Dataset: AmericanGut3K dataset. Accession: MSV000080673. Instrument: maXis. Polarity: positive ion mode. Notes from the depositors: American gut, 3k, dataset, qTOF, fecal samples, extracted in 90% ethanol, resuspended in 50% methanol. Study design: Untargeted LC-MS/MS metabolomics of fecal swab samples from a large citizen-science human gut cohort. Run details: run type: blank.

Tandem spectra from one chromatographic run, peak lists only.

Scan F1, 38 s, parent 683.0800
No.	Peak m/z	Relative [%]
1	116.0482	14
2	134.9996	8
3	295.1185	8
4	371.9639	6
5	395.9589	6
6	455.9887	8
7	463.1743	6
8	477.9892	7
9	537.2500	5
10	539.9923	5
11	621.9064	13
12	622.0225	100
13	623.0281	8
14	624.0364	11

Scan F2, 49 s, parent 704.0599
No.	Peak m/z	Relative [%]
1	135.0093	6
2	175.0315	4
3	245.8917	4
4	384.9079	3
5	450.0275	3
6	488.8450	3
7	496.9393	5
8	602.0067	3
9	622.0334	3
10	644.0148	100
11	645.0127	19
12	645.9378	3
13	646.0132	12
14	685.9699	4

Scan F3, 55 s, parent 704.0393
No.	Peak m/z	Relative [%]
1	137.0581	4
2	328.8965	5
3	460.9635	4
4	475.9583	4
5	493.9333	4
6	542.1215	4
7	603.0127	5
8	609.9012	7
9	639.9589	4
10	643.9016	12
11	644.0082	100
12	644.0881	4
13	645.0103	13
14	685.9656	6

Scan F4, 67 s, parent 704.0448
No.	Peak m/z	Relative [%]
1	211.9626	8
2	246.9977	8
3	269.9398	5
4	298.8032	7
5	406.8327	5
6	498.8659	5
7	580.8655	7
8	596.7180	5
9	610.8229	5
10	613.7247	6
11	622.0104	8
12	642.4610	5
13	644.0168	100
14	645.0160	15

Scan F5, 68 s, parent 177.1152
No.	Peak m/z	Relative [%]
1	114.9706	89
2	119.0365	38
3	131.0027	57
4	132.0022	50
5	135.0035	50
6	139.9990	62
7	140.0569	30
8	157.9771	46
9	158.0082	100
10	159.0064	41
11	159.9855	41

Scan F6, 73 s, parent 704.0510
No.	Peak m/z	Relative [%]
1	303.9671	5
2	310.9207	8
3	408.9147	5
4	429.8789	5
5	439.1119	5
6	455.8720	5
7	486.9938	6
8	520.9277	7
9	551.9811	5
10	571.9536	7
11	643.9118	6
12	644.0052	100
13	645.0163	14
14	647.8050	5

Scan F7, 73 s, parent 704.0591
No.	Peak m/z	Relative [%]
1	83.0590	4
2	132.9877	6
3	134.9984	6
4	246.9294	6
5	330.9853	6
6	349.8802	4
7	362.8751	4
8	576.3248	6
9	602.0043	8
10	622.0470	4
11	644.0135	100
12	645.0079	18
13	645.9847	4
14	657.9413	5

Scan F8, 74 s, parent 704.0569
No.	Peak m/z	Relative [%]
1	83.0610	5
2	182.0464	4
3	295.1979	4
4	358.8843	6
5	378.9374	3
6	405.9432	3
7	444.8624	3
8	467.8829	3
9	617.0042	5
10	622.0273	5
11	644.0070	100
12	644.3098	3
13	645.0129	19
14	665.9607	5

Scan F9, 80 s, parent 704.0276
No.	Peak m/z	Relative [%]
1	84.0823	5
2	187.0312	5
3	272.9393	7
4	278.8781	5
5	283.9607	6
6	396.9644	4
7	577.9875	5
8	602.0381	6
9	610.8761	5
10	622.0413	5
11	630.6783	6
12	643.8884	8
13	644.0095	100
14	645.0158	24

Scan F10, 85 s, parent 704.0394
No.	Peak m/z	Relative [%]
1	84.0798	8
2	245.1061	4
3	317.3921	7
4	353.8082	4
5	373.9731	5
6	418.8625	5
7	479.9922	8
8	518.0135	4
9	529.0212	4
10	582.8469	7
11	643.9070	5
12	644.0073	100
13	644.9658	4
14	645.0164	11

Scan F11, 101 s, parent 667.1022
No.	Peak m/z	Relative [%]
1	173.0478	10
2	185.0991	6
3	289.9433	7
4	327.9549	7
5	393.9617	10
6	471.2051	6
7	475.9944	11
8	499.4098	7
9	514.8273	7
10	608.0281	9
11	622.0319	100
12	623.0292	20
13	624.0323	6
14	646.0090	7

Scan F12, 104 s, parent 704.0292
No.	Peak m/z	Relative [%]
1	80.9499	7
2	111.0123	6
3	193.9520	8
4	309.9559	9
5	374.9241	7
6	450.9142	7
7	456.7954	7
8	515.0259	7
9	519.8525	8
10	528.9042	9
11	602.0218	13
12	622.0189	10
13	644.0142	100
14	645.0131	10

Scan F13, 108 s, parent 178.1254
No.	Peak m/z	Relative [%]
1	91.0510	8
2	97.9671	7
3	115.0571	6
4	119.0338	6
5	119.0467	12
6	132.0098	10
7	134.9768	8
8	150.0167	12
9	153.9564	7
10	155.9696	5
11	178.1236	100

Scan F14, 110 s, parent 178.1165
No.	Peak m/z	Relative [%]
1	91.0527	57
2	119.0516	100
3	143.9744	23

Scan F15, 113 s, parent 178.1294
No.	Peak m/z	Relative [%]
1	116.0728	16
2	119.0491	100
3	125.9624	17
4	128.9482	32
5	132.0020	20
6	150.0150	47
7	158.9593	21
8	159.0534	25

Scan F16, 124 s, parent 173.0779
No.	Peak m/z	Relative [%]
1	102.9714	6
2	130.0487	6
3	150.0063	10
4	155.1049	11
5	155.9763	11
6	166.9382	5
7	173.0783	100

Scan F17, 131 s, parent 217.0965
No.	Peak m/z	Relative [%]
1	153.1111	100
2	176.9330	46
3	185.9151	83
4	196.0544	73

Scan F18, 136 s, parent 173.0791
No.	Peak m/z	Relative [%]
1	84.9606	7
2	109.1017	6
3	149.9387	5
4	150.0114	13
5	155.1076	12
6	156.9685	6
7	158.1142	7
8	173.0786	100

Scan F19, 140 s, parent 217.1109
No.	Peak m/z	Relative [%]
1	99.0810	60
2	113.9687	43
3	118.0828	98
4	121.0764	79
5	147.9879	100
6	152.9936	57
7	173.0751	57
8	193.0002	43
9	199.0277	88
10	199.1391	90

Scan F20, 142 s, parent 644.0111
No.	Peak m/z	Relative [%]
1	177.1043	5
2	204.1044	9
3	211.1040	5
4	225.2596	6
5	282.9604	4
6	327.2120	7
7	385.2267	4
8	426.8820	4
9	508.8810	6
10	511.9348	4
11	571.1994	7
12	624.7150	4
13	640.9999	8
14	644.0069	100

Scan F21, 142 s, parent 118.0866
No.	Peak m/z	Relative [%]
1	117.0715	16
2	117.9999	7
3	118.0870	100
4	118.1146	4

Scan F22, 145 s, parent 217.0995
No.	Peak m/z	Relative [%]
1	83.0837	5
2	84.9601	7
3	105.0357	10
4	130.9930	7
5	146.9981	7
6	160.0180	6
7	176.9668	5
8	183.1414	8
9	193.0152	7
10	199.1747	6
11	217.1019	100

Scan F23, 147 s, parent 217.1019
No.	Peak m/z	Relative [%]
1	89.0603	12
2	98.9741	9
3	133.0354	9
4	181.0878	4
5	194.9441	6
6	210.9852	5
7	217.1059	100

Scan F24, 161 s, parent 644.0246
No.	Peak m/z	Relative [%]
1	135.0016	81
2	261.1058	73
3	339.1117	78
4	367.9676	57
5	396.7798	57
6	468.8800	68
7	495.0173	100
8	500.9728	78
9	524.7848	81
10	554.7661	65
11	554.9112	65
12	578.0839	59
13	608.1989	65
14	626.0480	73

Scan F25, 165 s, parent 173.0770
No.	Peak m/z	Relative [%]
1	84.9595	5
2	111.0816	9
3	122.0213	10
4	127.0940	5
5	131.9297	5
6	149.0224	9
7	150.0101	11
8	153.9980	5
9	167.9515	8
10	173.0777	100

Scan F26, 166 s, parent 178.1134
No.	Peak m/z	Relative [%]
1	75.0452	38
2	91.0516	33
3	110.0715	26
4	119.0474	100
5	130.9964	19
6	133.0810	25
7	158.9648	40
8	159.0073	43

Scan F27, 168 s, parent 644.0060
No.	Peak m/z	Relative [%]
1	175.0317	8
2	217.0751	10
3	239.9340	7
4	269.9991	11
5	342.9514	6
6	371.1527	9
7	376.9615	6
8	377.0071	12
9	428.9248	7
10	458.8844	7
11	498.9570	7
12	538.9058	7
13	575.5614	13
14	644.0095	100

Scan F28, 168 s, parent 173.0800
No.	Peak m/z	Relative [%]
1	84.9573	4
2	87.0057	6
3	94.0740	8
4	115.0751	5
5	145.1072	9
6	150.0129	19
7	155.1054	11
8	173.0769	100

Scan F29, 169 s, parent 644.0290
No.	Peak m/z	Relative [%]
1	184.8920	55
2	228.9306	77
3	284.8602	68
4	332.0185	68
5	342.8882	71
6	343.0731	100
7	386.2342	65
8	430.7300	71
9	453.4555	65
10	453.8977	61
11	476.9785	65
12	561.9897	97
13	595.8096	71
14	622.0057	61

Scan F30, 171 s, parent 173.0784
No.	Peak m/z	Relative [%]
1	90.9008	5
2	112.9724	10
3	113.0056	5
4	132.0093	13
5	135.9663	7
6	146.9956	12
7	150.0100	15
8	151.0193	7
9	154.9644	6
10	156.9711	8
11	167.9764	6
12	170.1911	10
13	173.0797	100

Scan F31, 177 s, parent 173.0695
No.	Peak m/z	Relative [%]
1	101.0622	45
2	130.9669	43
3	131.9284	49
4	132.0048	66
5	150.0151	100

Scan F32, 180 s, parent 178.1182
No.	Peak m/z	Relative [%]
1	91.0547	45
2	119.0496	100
3	146.0715	17
4	149.0240	33
5	160.9646	13

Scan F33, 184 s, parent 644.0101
No.	Peak m/z	Relative [%]
1	133.0842	9
2	188.0591	7
3	213.1217	7
4	221.1335	9
5	243.1094	6
6	268.9554	11
7	372.9405	8
8	400.9937	7
9	419.0041	7
10	536.6121	7
11	557.8150	6
12	559.8174	7
13	575.0207	8
14	644.0113	100

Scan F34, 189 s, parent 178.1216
No.	Peak m/z	Relative [%]
1	91.0527	5
2	116.9713	5
3	119.0510	17
4	134.9923	4
5	149.0113	5
6	158.9753	7
7	165.0717	6
8	168.9254	5
9	178.1208	100

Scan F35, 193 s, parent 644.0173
No.	Peak m/z	Relative [%]
1	147.9462	7
2	283.1701	8
3	326.9993	8
4	356.1979	8
5	374.1421	8
6	378.9182	8
7	488.8600	8
8	524.9458	7
9	548.9741	8
10	561.0300	14
11	599.8837	7
12	640.1696	7
13	640.9728	12
14	644.0101	100

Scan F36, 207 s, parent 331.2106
No.	Peak m/z	Relative [%]
1	124.0500	7
2	131.0706	7
3	158.9352	8
4	175.1123	7
5	220.9401	5
6	230.0824	10
7	310.0502	13
8	313.1912	6
9	329.1114	8
10	329.1949	6
11	331.2110	100

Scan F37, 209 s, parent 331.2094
No.	Peak m/z	Relative [%]
1	89.0619	4
2	98.9851	9
3	127.0328	5
4	134.9996	3
5	149.0603	5
6	168.9832	4
7	227.2028	5
8	229.0116	7
9	259.0090	3
10	307.2132	3
11	311.1352	4
12	317.8228	4
13	329.2016	13
14	331.2054	100

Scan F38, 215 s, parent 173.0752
No.	Peak m/z	Relative [%]
1	105.0285	6
2	117.0682	11
3	132.0059	23
4	173.0788	100

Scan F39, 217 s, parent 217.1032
No.	Peak m/z	Relative [%]
1	101.0586	8
2	174.9584	7
3	217.1037	100

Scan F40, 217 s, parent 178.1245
No.	Peak m/z	Relative [%]
1	91.0556	12
2	119.0501	16
3	149.0149	6
4	150.0105	7
5	155.9716	9
6	159.9696	4
7	178.1227	100

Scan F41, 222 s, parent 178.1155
No.	Peak m/z	Relative [%]
1	89.0624	33
2	119.0506	100
3	135.0544	16

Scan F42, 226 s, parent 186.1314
No.	Peak m/z	Relative [%]
1	79.0212	15
2	128.9533	17
3	136.9511	6
4	139.9385	7
5	141.9951	8
6	145.0990	32
7	146.1128	12
8	153.0959	9
9	162.0059	9
10	163.0837	6
11	163.1142	100
12	164.1182	7
13	181.1247	22
14	181.9463	11

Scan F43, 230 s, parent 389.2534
No.	Peak m/z	Relative [%]
1	133.1016	7
2	149.0486	6
3	165.0012	7
4	171.8488	7
5	191.0330	6
6	192.9508	7
7	229.0799	7
8	232.1259	6
9	283.2580	9
10	287.0448	8
11	314.2080	6
12	333.2115	8
13	378.9185	6
14	389.2525	100

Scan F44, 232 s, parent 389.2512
No.	Peak m/z	Relative [%]
1	111.0423	6
2	115.9625	7
3	118.9191	5
4	149.0205	11
5	150.0253	6
6	171.0091	6
7	270.9817	5
8	275.9685	6
9	286.9805	5
10	330.9484	4
11	382.9709	5
12	387.2407	12
13	387.3302	5
14	389.2516	100

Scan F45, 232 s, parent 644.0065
No.	Peak m/z	Relative [%]
1	80.9544	11
2	83.0248	9
3	203.0632	10
4	217.0862	7
5	254.8234	7
6	314.0485	7
7	358.9704	9
8	379.0974	7
9	385.2472	8
10	440.8664	9
11	450.0473	10
12	586.0161	10
13	605.0702	8
14	644.0068	100

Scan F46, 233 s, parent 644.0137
No.	Peak m/z	Relative [%]
1	83.0229	6
2	100.9470	10
3	212.9521	6
4	260.9515	6
5	293.0923	6
6	297.0107	9
7	324.8316	8
8	333.0433	6
9	342.1355	7
10	352.0796	10
11	370.7719	6
12	482.9789	8
13	639.3588	16
14	644.0103	100

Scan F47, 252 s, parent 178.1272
No.	Peak m/z	Relative [%]
1	119.0336	7
2	119.0503	10
3	153.0727	11
4	178.1235	100

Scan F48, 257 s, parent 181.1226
No.	Peak m/z	Relative [%]
1	81.0677	7
2	95.0846	5
3	97.9679	7
4	109.1017	10
5	121.0660	6
6	135.1172	15
7	155.9716	9
8	163.1078	8
9	181.1240	100

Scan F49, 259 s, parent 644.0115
No.	Peak m/z	Relative [%]
1	115.0784	8
2	217.0812	7
3	227.1143	9
4	274.1721	10
5	309.2124	13
6	330.8749	13
7	340.9037	8
8	354.8516	10
9	363.1599	7
10	498.9718	10
11	562.8117	9
12	596.0010	9
13	625.4644	10
14	644.0096	100

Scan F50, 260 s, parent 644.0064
No.	Peak m/z	Relative [%]
1	125.9870	9
2	158.9031	9
3	283.2596	7
4	324.8694	7
5	394.8846	7
6	421.8015	7
7	497.3764	8
8	509.1073	8
9	564.7946	9
10	576.4584	8
11	605.9352	8
12	625.9586	8
13	641.9913	9
14	644.0106	100

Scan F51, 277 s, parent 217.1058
No.	Peak m/z	Relative [%]
1	113.0573	5
2	124.0888	7
3	158.9084	5
4	179.1753	6
5	182.1112	9
6	199.1694	5
7	217.1064	100

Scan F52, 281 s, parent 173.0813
No.	Peak m/z	Relative [%]
1	133.9257	5
2	133.9673	8
3	146.0697	4
4	149.9438	11
5	173.0792	100

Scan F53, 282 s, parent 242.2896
No.	Peak m/z	Relative [%]
1	100.1144	12
2	128.1478	8
3	130.1619	11
4	131.1588	10
5	142.1591	100
6	143.1614	8
7	160.9678	9
8	184.2012	10
9	185.1970	10
10	185.2180	11
11	186.2198	48
12	201.0327	8
13	201.0693	7

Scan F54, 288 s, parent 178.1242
No.	Peak m/z	Relative [%]
1	119.0458	14
2	143.0903	5
3	149.0232	14
4	150.9728	5
5	178.1234	100

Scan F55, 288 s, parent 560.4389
No.	Peak m/z	Relative [%]
1	117.0923	100
2	175.1336	41
3	176.1363	14
4	232.1097	11
5	233.1756	67
6	251.1876	14
7	281.2917	17
8	291.2127	13
9	349.2529	11
10	541.3931	60
11	542.3992	21
12	543.4017	16
13	558.4197	92
14	560.4310	12

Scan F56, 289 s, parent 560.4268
No.	Peak m/z	Relative [%]
1	117.0906	46
2	175.1360	35
3	176.1361	8
4	233.1742	27
5	291.2019	8
6	291.2247	7
7	309.2307	6
8	368.2751	6
9	483.3480	6
10	541.3893	44
11	542.3973	23
12	543.4020	5
13	558.4218	100
14	560.4196	7

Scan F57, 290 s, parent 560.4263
No.	Peak m/z	Relative [%]
1	117.0918	47
2	175.1346	46
3	176.1396	11
4	177.1426	6
5	233.1750	24
6	291.2069	15
7	301.7079	5
8	349.2631	11
9	407.3108	10
10	483.3605	4
11	541.3981	73
12	542.4077	18
13	558.4197	100
14	560.4216	15

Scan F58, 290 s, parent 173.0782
No.	Peak m/z	Relative [%]
1	122.0105	5
2	125.9646	13
3	128.1116	10
4	132.0097	16
5	133.0305	9
6	135.0083	8
7	148.9732	7
8	154.9695	10
9	173.0782	100

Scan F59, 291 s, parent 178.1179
No.	Peak m/z	Relative [%]
1	100.0785	42
2	105.0326	28
3	119.0462	100
4	133.0868	33
5	164.1199	38

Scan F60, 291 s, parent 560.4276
No.	Peak m/z	Relative [%]
1	117.0899	57
2	118.0708	9
3	161.1270	8
4	175.1324	30
5	233.1730	43
6	291.2225	18
7	341.2583	8
8	345.0453	8
9	367.2690	10
10	407.3098	7
11	447.0367	8
12	541.3967	73
13	542.3919	17
14	558.4206	100
